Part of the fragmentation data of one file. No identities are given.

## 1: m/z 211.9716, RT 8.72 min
<peaks>
productMz 169.961, rel 35.72
productMz 211.972, rel 100.00
</peaks>
